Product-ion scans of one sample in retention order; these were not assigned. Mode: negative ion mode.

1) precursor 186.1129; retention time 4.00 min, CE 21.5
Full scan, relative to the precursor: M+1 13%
{186.1127, 100}
{125.0958, 62}
{158.8917, 9}
{142.0943, 4}
{142.8645, 3}
{131.0293, 2}
{137.0665, 2}
{137.0010, 2}

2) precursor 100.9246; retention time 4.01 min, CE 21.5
{100.9247, 100}
{69.9162, 10}

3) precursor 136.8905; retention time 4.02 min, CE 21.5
{136.8905, 100}
{93.0331, 19}
{69.0665, 16}
{69.0708, 12}
{113.0868, 1}
{52.0736, 1}
{104.8547, 1}

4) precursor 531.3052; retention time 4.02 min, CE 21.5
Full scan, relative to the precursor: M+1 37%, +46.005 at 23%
{163.0325, 100}
{531.3107, 19}

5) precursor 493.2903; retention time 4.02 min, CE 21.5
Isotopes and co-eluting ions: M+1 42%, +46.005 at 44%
{163.0325, 100}
{493.2878, 9}
{165.0282, 3}
{330.9491, 3}

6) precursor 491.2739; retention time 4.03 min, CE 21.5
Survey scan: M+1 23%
{163.0325, 100}
{69.0601, 38}
{255.2321, 7}
{193.9259, 4}
{298.8640, 3}
{297.8673, 2}

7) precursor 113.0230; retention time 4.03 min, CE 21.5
{68.9943, 100}

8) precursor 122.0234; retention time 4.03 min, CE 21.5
{122.0236, 100}
{94.0284, 38}
{71.0361, 15}
{91.1043, 4}

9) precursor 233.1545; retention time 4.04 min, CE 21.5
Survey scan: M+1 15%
{233.1543, 100}
{163.0322, 1}
{83.0488, 1}
{129.0180, 1}
{159.0657, 1}
{188.9415, 1}
{97.0644, 1}

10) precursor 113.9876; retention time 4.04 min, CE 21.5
{68.9943, 100}
{69.9976, 78}
{97.9299, 44}
{113.9874, 19}
{59.0486, 3}
{53.0357, 2}
{70.0363, 2}
{56.0684, 2}

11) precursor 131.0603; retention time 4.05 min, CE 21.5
{131.0603, 100}
{113.9249, 33}
{99.9243, 14}
{87.0437, 9}
{85.0645, 4}
{98.9375, 2}
{71.9025, 1}
{113.0224, 1}

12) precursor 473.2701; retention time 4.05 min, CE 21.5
{473.2701, 100}
{70.0073, 14}
{163.0326, 6}
{112.9844, 5}
{283.1723, 2}
{438.3614, 2}
{162.1473, 1}
{162.0457, 1}

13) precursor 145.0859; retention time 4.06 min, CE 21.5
{115.9193, 100}
{100.9322, 37}
{116.9194, 11}
{99.9243, 7}
{101.9324, 5}
{116.9272, 4}
{83.0487, 2}

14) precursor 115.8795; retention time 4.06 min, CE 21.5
{99.9244, 100}
{115.8780, 7}

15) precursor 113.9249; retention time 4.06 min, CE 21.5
{113.9249, 100}
{68.9942, 23}
{69.9976, 20}
{97.9298, 13}
{71.0705, 4}
{70.0282, 1}

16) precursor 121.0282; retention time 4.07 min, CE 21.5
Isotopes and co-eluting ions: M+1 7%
{121.0282, 100}
{69.2996, 34}
{94.0286, 5}
{97.2668, 3}
{90.7199, 2}
{111.6305, 1}

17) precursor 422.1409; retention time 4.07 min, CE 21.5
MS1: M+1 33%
{377.1425, 100}
{99.9243, 74}
{144.9223, 57}
{115.9194, 48}
{100.9322, 21}
{116.9274, 5}
{108.8653, 4}
{409.9895, 4}

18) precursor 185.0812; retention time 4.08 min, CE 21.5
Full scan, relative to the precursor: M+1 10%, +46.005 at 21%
{141.0909, 100}
{185.0810, 58}
{156.8939, 53}
{140.8984, 33}
{125.0958, 25}
{140.8665, 23}
{123.0802, 8}
{138.8907, 8}
{116.9268, 7}
{90.9423, 7}

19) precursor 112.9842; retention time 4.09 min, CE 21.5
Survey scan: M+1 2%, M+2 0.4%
{68.9943, 100}
{112.9843, 9}

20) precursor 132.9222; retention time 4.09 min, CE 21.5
{115.9194, 100}
{132.9221, 21}
{100.9321, 9}
{116.9195, 4}

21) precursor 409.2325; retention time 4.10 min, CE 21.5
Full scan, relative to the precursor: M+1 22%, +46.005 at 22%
{163.0325, 100}
{409.2312, 5}

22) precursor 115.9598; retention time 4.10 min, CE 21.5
{99.9243, 100}
{115.9582, 6}

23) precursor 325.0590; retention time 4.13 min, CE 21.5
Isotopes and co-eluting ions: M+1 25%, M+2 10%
{325.0589, 100}
{162.0247, 29}
{163.0326, 15}
{307.2224, 3}
{214.2153, 1}
{174.9544, 1}

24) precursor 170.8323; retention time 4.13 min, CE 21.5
{170.8324, 100}
{127.0752, 42}
{127.1115, 7}
{153.0912, 4}
{109.0646, 4}
{128.0422, 3}

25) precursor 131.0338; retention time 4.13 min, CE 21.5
{113.9249, 100}
{99.9243, 29}
{87.0437, 27}
{131.0337, 16}
{85.0645, 16}
{110.9942, 4}
{98.9377, 4}
{113.1022, 4}

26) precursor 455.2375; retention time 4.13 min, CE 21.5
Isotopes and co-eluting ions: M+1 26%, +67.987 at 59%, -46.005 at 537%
{163.0327, 100}
{409.2319, 23}
{57.0231, 8}
{115.9193, 8}
{112.9841, 8}
{95.1256, 6}

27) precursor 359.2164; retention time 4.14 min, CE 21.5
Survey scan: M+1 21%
{359.2168, 100}
{163.0326, 46}
{331.2212, 24}
{147.0553, 8}
{162.0254, 7}
{211.0683, 3}
{199.8510, 3}
{61.0116, 3}
{147.9642, 3}
{277.2581, 3}

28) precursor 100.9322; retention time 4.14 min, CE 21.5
{100.9322, 100}
{83.9293, 1}

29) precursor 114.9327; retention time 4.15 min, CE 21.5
{114.9327, 100}
{99.9243, 81}
{97.9300, 11}
{68.9943, 11}
{70.9649, 3}
{70.9689, 2}

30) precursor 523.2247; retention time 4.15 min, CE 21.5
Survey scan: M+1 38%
{112.9842, 100}
{68.9942, 10}
{163.0330, 2}

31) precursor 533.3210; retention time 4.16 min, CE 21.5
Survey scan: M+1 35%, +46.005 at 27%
{163.0325, 100}
{533.3259, 4}

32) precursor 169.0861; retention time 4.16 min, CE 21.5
{125.0959, 100}
{169.0862, 44}
{125.0591, 11}
{97.0646, 10}
{71.0486, 8}
{126.0990, 5}
{98.9278, 4}
{103.0403, 4}

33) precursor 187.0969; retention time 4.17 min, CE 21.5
{187.0969, 100}
{125.0959, 41}
{158.8921, 7}
{159.8928, 7}
{113.9249, 4}
{143.8979, 4}
{142.8969, 3}
{99.9243, 2}
{59.0123, 2}
{115.9195, 2}

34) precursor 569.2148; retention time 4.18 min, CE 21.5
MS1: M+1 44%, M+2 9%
{158.9744, 100}
{115.9193, 48}
{100.9322, 16}
{163.0325, 8}
{112.9846, 3}
{64.0339, 3}
{114.1254, 3}

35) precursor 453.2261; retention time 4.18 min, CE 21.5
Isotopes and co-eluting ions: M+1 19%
{112.9842, 100}
{68.9942, 8}
{115.9193, 5}
{163.0325, 4}
{118.8341, 3}
{214.8008, 3}
{308.8499, 2}
{178.1422, 2}
{164.2054, 2}

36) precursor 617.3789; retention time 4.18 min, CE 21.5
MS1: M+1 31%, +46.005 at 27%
{163.0325, 100}
{617.3786, 6}

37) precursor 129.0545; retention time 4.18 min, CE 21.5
{99.9242, 100}
{84.9837, 64}
{85.0282, 60}
{129.0546, 56}
{84.9374, 36}
{101.0226, 31}

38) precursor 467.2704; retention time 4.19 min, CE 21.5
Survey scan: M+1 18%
{467.2701, 100}
{146.0476, 11}
{51.9199, 6}
{270.2517, 2}
{163.0318, 1}
{157.8797, 1}
{399.1851, 1}
{109.0144, 1}

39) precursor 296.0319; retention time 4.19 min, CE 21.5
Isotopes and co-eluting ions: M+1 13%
{296.0321, 100}
{277.2175, 4}
{278.2205, 3}
{171.1023, 2}
{181.7779, 2}
{106.9285, 1}
{232.2325, 1}
{85.8837, 1}
{209.9151, 1}

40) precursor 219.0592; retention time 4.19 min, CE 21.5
{219.0595, 100}
{129.0180, 31}

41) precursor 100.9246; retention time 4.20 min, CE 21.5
{100.9246, 100}
{83.9290, 2}

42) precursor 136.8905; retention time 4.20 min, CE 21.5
{136.8905, 100}
{69.0034, 33}
{93.0331, 24}
{80.9264, 1}
{74.8980, 1}
{56.9962, 1}
{134.9750, 1}

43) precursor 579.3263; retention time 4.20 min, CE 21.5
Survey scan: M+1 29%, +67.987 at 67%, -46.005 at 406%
{163.0326, 100}
{533.3229, 12}
{525.3541, 6}
{428.3940, 5}
{506.8963, 4}
{208.9408, 4}

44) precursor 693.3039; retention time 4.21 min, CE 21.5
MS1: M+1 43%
{158.9745, 100}
{115.9194, 52}
{100.9321, 23}
{163.0330, 3}
{112.9844, 3}
{158.1413, 3}
{630.2281, 3}

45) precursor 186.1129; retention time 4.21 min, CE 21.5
{186.1127, 100}
{68.9413, 61}
{125.0958, 59}
{158.8920, 7}
{142.8968, 6}
{139.8886, 3}
{142.0948, 2}
{119.9323, 2}
{82.0074, 2}

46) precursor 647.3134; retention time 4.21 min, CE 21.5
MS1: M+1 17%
{112.9842, 100}
{68.9943, 12}
{163.0322, 6}
{70.9657, 4}
{70.9698, 3}

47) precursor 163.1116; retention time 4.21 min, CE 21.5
{119.0489, 100}
{118.9229, 78}
{163.1117, 74}
{118.9911, 43}
{116.9270, 34}
{134.8931, 24}
{142.9233, 14}
{119.9059, 13}
{58.9850, 12}
{131.0600, 12}

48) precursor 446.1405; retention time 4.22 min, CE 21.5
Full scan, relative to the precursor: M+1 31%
{401.1421, 100}
{99.9246, 60}
{144.9225, 47}
{115.9194, 36}
{163.0327, 25}
{100.9323, 16}
{92.1238, 13}
{334.0148, 13}
{96.0211, 13}
{336.1050, 11}

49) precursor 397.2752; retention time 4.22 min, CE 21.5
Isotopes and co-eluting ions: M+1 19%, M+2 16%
{397.2748, 100}
{163.0326, 12}
{163.1121, 2}
{337.2174, 1}
{221.1542, 1}
{272.0484, 1}

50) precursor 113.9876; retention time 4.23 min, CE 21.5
{68.9943, 100}
{69.9976, 90}
{97.9299, 46}
{113.9874, 17}
{71.0483, 3}
{55.9935, 2}

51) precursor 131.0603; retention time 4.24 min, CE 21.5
{131.0603, 100}
{113.9249, 39}
{99.9244, 10}
{87.0437, 8}
{85.0644, 3}
{98.9375, 2}
{128.0525, 1}
{120.1271, 1}

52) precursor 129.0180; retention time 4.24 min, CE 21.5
{69.0673, 100}
{69.0715, 38}
{99.9245, 28}
{85.0280, 20}
{129.0179, 17}
{101.0227, 10}
{84.9831, 6}

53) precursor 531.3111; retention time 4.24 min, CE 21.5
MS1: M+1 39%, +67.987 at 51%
{531.3118, 100}
{163.0326, 38}
{59.0360, 6}
{139.9678, 2}
{230.1569, 2}
{335.0246, 2}
{346.7762, 2}
{424.9008, 2}
{303.1393, 1}
{128.9401, 1}

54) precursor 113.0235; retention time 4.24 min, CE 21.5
{68.9943, 100}

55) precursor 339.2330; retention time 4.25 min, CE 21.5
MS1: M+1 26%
{339.2330, 100}
{163.1114, 4}

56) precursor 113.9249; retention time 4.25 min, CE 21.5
{113.9249, 100}
{69.9976, 24}
{68.9943, 23}
{97.9299, 11}
{71.0700, 3}

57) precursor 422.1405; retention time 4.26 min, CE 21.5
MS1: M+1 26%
{377.1428, 100}
{99.9244, 95}
{144.9224, 56}
{115.9194, 55}
{100.9323, 27}
{116.9274, 7}
{163.0327, 5}
{373.1144, 5}
{359.1304, 4}
{189.1346, 3}

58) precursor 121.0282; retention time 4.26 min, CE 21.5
{121.0282, 100}
{94.0284, 6}
{112.9666, 2}
{81.9045, 2}

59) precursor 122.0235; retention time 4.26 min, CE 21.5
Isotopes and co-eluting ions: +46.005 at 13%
{122.0235, 100}
{94.0284, 34}
{71.0353, 21}
{71.0390, 5}

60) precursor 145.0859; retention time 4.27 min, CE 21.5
{115.9194, 100}
{100.9322, 80}
{116.9195, 12}
{101.9323, 10}
{99.9244, 7}
{101.0594, 4}
{116.9273, 4}
{83.0487, 3}
{99.0799, 3}
{145.0859, 2}

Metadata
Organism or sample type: Solanum lycopersicum
MS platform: Thermo Q Exactive Plus Orbitrap
Preparation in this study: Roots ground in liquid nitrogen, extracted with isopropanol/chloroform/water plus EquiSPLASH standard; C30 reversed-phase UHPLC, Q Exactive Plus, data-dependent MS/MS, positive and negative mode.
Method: C30 reversed phase, negative mode
Treatment: control (no waterlogging)
Extract: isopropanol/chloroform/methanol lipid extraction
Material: roots
Strain: Moneymaker
Project: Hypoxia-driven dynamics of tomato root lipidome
